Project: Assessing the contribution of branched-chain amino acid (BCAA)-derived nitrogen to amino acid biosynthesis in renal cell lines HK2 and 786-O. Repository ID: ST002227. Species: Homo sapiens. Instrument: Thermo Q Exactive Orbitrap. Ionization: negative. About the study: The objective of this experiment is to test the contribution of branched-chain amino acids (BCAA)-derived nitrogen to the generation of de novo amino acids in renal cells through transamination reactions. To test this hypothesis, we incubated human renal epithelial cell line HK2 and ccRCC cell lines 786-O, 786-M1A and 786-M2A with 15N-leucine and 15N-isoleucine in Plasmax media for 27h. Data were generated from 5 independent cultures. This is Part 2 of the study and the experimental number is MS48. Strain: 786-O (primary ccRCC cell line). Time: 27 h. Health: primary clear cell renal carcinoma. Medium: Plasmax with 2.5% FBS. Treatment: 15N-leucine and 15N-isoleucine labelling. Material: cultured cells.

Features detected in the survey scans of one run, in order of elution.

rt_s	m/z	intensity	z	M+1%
640	208.020	2.2e5	-	-
640	157.086	1.8e5	-	-
640	91.040	1.5e5	-	-
640	128.028	1.2e5	-	-
640	147.092	7.5e4	-	-
640	146.993	7.1e4	-	-
640	261.028	5.9e4	-	-
640	205.048	4.7e4	-	-
641	147.038	5.0e5	-	-
641	107.934	3.8e5	-	-
641	146.069	3.1e5	-	-
641	183.970	3.1e5	-	-
641	338.059	2.9e5	-	-
641	294.095	2.5e5	-	-
641	249.149	1.8e5	-	-
641	507.094	1.3e5	-	-
641	221.149	1.2e5	-	-
641	353.027	1.1e5	-	-
642	245.970	6.3e5	-	-
642	267.072	3.1e5	-	-
642	359.044	1.6e5	-	-
642	246.967	1.6e5	-	-
642	243.062	1.3e5	-	-
642	357.133	1.1e5	-	-
642	127.040	1.1e5	-	-
642	149.049	8.0e4	-	-
643	98.024	3.4e5	-	-
643	521.131	2.9e5	-	-
643	115.040	2.8e5	-	-
643	201.981	1.9e5	-	-
643	215.960	1.8e5	-	-
643	146.015	1.3e5	-	-
643	111.008	1.1e5	-	-
643	242.103	1.0e5	-	-
643	485.112	8.9e4	-	-
643	360.041	7.8e4	-	-
645	191.019	8.1e5	-	-
645	125.900	6.3e5	-	-
645	103.999	6.3e5	-	-
645	383.083	4.3e5	-	-
